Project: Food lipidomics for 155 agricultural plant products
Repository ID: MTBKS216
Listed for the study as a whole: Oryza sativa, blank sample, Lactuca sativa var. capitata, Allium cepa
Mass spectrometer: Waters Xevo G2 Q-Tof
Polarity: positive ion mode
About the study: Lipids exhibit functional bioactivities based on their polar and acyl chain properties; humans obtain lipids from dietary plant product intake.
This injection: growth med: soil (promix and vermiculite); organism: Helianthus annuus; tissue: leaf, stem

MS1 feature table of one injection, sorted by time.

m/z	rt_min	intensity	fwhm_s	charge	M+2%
144.980	1.52	5.7e2	2	-	-
518.317	1.52	4.7e2	7	-	-
336.261	1.52	3.9e2	8	-	-
319.300	1.53	1.1e3	5	-	-
601.437	1.53	3.7e2	5	-	-
155.973	1.53	5.7e2	2	-	-
539.319	1.53	4.0e2	3	-	-
604.210	1.54	4.1e2	3	-	-
243.217	1.56	8.9e2	5	-	-
996.049	1.56	6.1e2	7	-	-
995.563	1.56	4.1e2	5	-	-
588.380	1.56	4.0e2	5	-	-
995.812	1.57	7.7e2	6	-	-
560.377	1.57	7.1e2	10	-	-
170.128	1.57	4.9e2	9	-	-
243.211	1.59	4.4e2	4	-	-
547.359	1.61	4.9e2	6	-	-
554.270	1.61	4.1e2	5	-	-
478.297	1.62	6.9e2	4	-	-
301.218	1.62	3.6e2	6	-	-
149.933	1.63	9.1e2	6	-	-
144.984	1.63	7.1e2	9	-	-
601.431	1.64	9.0e2	1	1	-
329.165	1.64	7.1e2	1	-	-
273.097	1.64	3.6e2	2	-	-
190.956	1.65	6.8e2	4	-	-
190.959	1.65	7.2e2	20	-	-
295.234	1.65	7.0e2	2	-	-
328.291	1.66	3.6e2	2	-	-
403.231	1.66	9.7e2	5	-	-
313.243	1.66	4.1e2	2	-	-
568.417	1.66	3.1e2	1	-	-
413.294	1.66	8.9e2	4	-	-
501.360	1.66	7.3e2	2	1	-
301.222	1.66	3.6e2	3	-	-
171.151	1.67	3.3e2	5	-	-
118.088	1.67	5.0e2	5	-	-
265.198	1.68	5.3e2	2	-	-
179.075	1.68	4.2e2	2	-	-
302.307	1.69	1.1e3	1	-	-
844.497	1.69	3.2e2	4	-	-
147.933	1.69	9.4e2	7	-	-
295.223	1.69	4.5e2	3	-	-
619.419	1.69	3.3e2	2	-	-
188.959	1.70	6.5e2	8	-	-
199.175	1.70	4.2e2	3	-	-
559.354	1.70	3.4e2	4	-	-
149.928	1.70	6.7e2	2	-	-
410.279	1.71	3.6e2	3	-	-
952.297	1.71	3.3e2	3	-	-
618.423	1.71	7.1e2	4	-	-
300.288	1.71	6.9e2	4	-	-
302.317	1.72	6.9e2	2	-	-
891.552	1.72	4.2e2	1	-	-
479.305	1.72	4.0e2	2	-	-
633.417	1.72	3.4e2	4	-	-
409.275	1.72	1.1e3	3	-	-
188.962	1.73	9.4e2	3	-	-
298.248	1.73	3.4e2	2	-	-
279.230	1.74	8.0e2	5	-	-
225.161	1.74	6.8e2	2	-	-
890.553	1.74	5.5e2	6	-	-
615.390	1.74	4.9e2	2	-	-
600.427	1.74	3.7e2	1	-	-
280.234	1.74	5.2e2	3	-	-
619.430	1.74	5.2e2	3	-	-
295.217	1.74	3.1e2	2	-	-
326.378	1.75	1.1e3	4	-	-
616.417	1.75	5.1e2	1	-	-
226.165	1.75	4.0e2	3	-	-
690.509	1.75	3.3e2	3	-	-
170.133	1.76	4.4e2	7	-	-
188.959	1.76	8.6e2	9	-	-
170.127	1.76	5.1e2	5	-	-
575.375	1.76	4.8e2	4	-	-
275.164	1.76	4.5e2	1	-	-
297.245	1.77	7.8e2	2	-	-
367.271	1.77	3.8e2	2	-	-
518.336	1.78	1.0e3	5	1	-
574.358	1.78	8.4e2	5	-	-
547.380	1.78	5.8e2	2	-	-
621.416	1.78	4.8e2	4	-	-
518.346	1.79	1.2e3	4	-	-
349.253	1.79	3.1e2	3	-	-
532.355	1.80	1.1e3	6	-	-
171.154	1.80	4.2e2	4	-	-
620.408	1.81	5.5e2	4	-	-
604.414	1.81	4.5e2	4	-	-
149.027	1.82	7.2e2	4	-	-
547.369	1.82	6.7e2	2	-	-
425.324	1.82	6.5e2	2	-	-
190.958	1.82	6.3e2	4	-	-
747.430	1.82	5.3e2	3	-	-
144.981	1.82	4.8e2	4	-	-
355.287	1.82	3.8e2	4	-	-
548.364	1.82	3.6e2	4	-	-
539.314	1.82	3.4e2	6	-	-
534.364	1.83	5.9e2	2	-	-
619.421	1.83	4.7e2	2	-	-
999.286	1.83	4.6e2	1	-	-
